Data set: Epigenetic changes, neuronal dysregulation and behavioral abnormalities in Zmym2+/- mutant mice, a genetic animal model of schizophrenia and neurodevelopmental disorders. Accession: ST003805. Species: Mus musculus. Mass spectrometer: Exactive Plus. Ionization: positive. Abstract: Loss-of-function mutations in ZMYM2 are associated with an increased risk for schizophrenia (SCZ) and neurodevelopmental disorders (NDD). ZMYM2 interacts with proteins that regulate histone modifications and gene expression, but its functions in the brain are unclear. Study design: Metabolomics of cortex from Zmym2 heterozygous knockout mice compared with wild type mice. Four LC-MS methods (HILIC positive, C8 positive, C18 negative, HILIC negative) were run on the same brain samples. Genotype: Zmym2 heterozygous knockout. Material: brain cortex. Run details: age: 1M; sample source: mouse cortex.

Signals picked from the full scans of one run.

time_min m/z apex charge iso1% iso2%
10.45 868.677 1.2e5 1 57 -
10.45 498.525 1.0e5 - - -
10.45 812.654 3.0e5 1 59 -
10.46 856.716 9.2e4 1 56 -
10.46 631.564 8.0e4 1 40 -
10.47 536.541 2.3e5 - - -
10.47 541.496 1.2e5 1 41 -
10.47 715.586 7.2e4 - - -
10.48 633.580 1.7e5 1 42 -
10.48 619.527 1.4e5 - - -
10.49 710.629 8.7e4 1 56 -
10.50 865.674 1.2e5 1 65 -
10.52 978.570 1.1e5 3 149 -
10.53 675.591 1.3e5 1 51 -
10.53 979.906 7.3e4 - - -
10.54 657.580 3.9e5 1 45 -
10.54 367.321 1.5e5 - - -
10.54 666.640 8.2e4 - - -
10.54 673.554 7.8e4 1 58 -
10.54 670.634 7.6e4 1 62 -
10.54 979.573 1.1e5 - - -
10.55 652.624 1.6e5 1 41 -
10.55 659.595 2.5e5 1 56 -
10.56 963.684 7.6e4 - - -
10.56 830.662 2.3e5 1 63 23
10.56 637.613 1.4e5 1 40 -
10.56 369.336 1.3e5 - - -
10.56 668.655 8.1e4 - - -
10.56 979.670 2.2e5 1 63 23
10.57 962.680 1.4e5 - - -
10.58 817.611 2.7e5 1 66 -
10.58 812.655 1.7e5 - - -
10.60 898.726 5.1e5 1 55 20
10.60 529.496 2.8e5 1 38 -
10.60 507.514 2.7e5 1 37 -
10.60 524.540 4.6e5 1 36 -
10.60 974.757 1.1e5 1 84 -
10.63 617.548 1.9e5 1 47 -
10.64 612.593 2.8e5 1 43 -
10.64 683.595 9.3e4 - - -
10.65 710.665 1.1e5 1 47 -
10.65 717.576 9.5e4 1 52 -
10.66 517.496 8.7e4 - - -
10.66 701.605 6.5e5 1 47 13
10.67 696.650 4.2e5 1 48 -
10.67 824.656 7.3e4 1 65 -
10.68 552.563 8.9e4 - - -
10.68 788.653 1.4e5 1 60 -
10.68 874.653 4.2e5 1 59 -
10.68 564.572 3.1e5 - - -
10.68 571.486 1.7e5 1 50 -
10.69 533.529 2.9e5 1 40 -
10.69 896.635 9.9e4 1 61 -
10.69 712.645 6.3e5 1 46 12
10.69 555.511 5.7e5 1 42 9
10.69 628.588 2.4e5 - - -
10.69 726.661 1.9e5 1 50 -
10.69 733.576 1.3e5 - - -
10.70 717.602 4.1e5 1 50 -
10.70 876.660 7.8e4 - - -
10.70 633.543 1.2e5 1 45 -
10.70 444.405 8.2e4 - - -
10.71 629.591 9.3e4 - - -
10.71 1024.774 8.7e4 1 89 -
10.71 722.666 2.2e5 1 55 -
10.71 922.728 9.8e4 1 55 -
10.71 743.595 8.2e4 1 47 -
10.72 727.621 3.4e5 1 50 -
10.72 832.715 1.1e5 1 56 -
10.73 1000.774 8.3e4 1 71 -
10.74 832.241 3.7e5 1 74 59
10.76 626.608 1.7e5 1 47 -
10.76 886.726 2.4e5 1 66 21
10.77 631.564 1.2e5 - - -
10.77 1074.789 2.7e5 1 74 31
10.79 751.622 1.0e5 1 49 -
10.79 581.528 9.0e4 - - -
10.80 544.514 7.2e4 - - -
10.81 576.572 2.0e5 1 38 -
10.81 738.660 1.5e5 - - -
10.82 538.556 2.8e5 1 37 -
10.82 543.511 1.9e5 - - -
10.82 743.617 1.4e5 1 41 -
10.82 521.529 1.4e5 - - -
10.83 739.664 9.0e4 - - -
10.85 1050.789 4.5e5 1 76 27
10.85 710.665 8.3e4 - - -
10.86 715.621 1.2e5 1 55 -
10.86 817.611 7.3e4 - - -
10.87 812.656 7.2e4 1 53 -
10.87 531.512 2.0e5 - - -
10.88 643.607 7.2e4 - - -
10.89 564.572 2.8e5 - - -
10.89 569.527 1.5e5 1 36 -
10.89 526.556 1.4e5 1 46 -
10.89 661.611 8.0e4 - - -
10.90 642.604 1.7e5 - - -
10.90 842.709 1.1e5 - - -
10.90 847.664 8.3e4 - - -
10.90 532.515 7.2e4 - - -
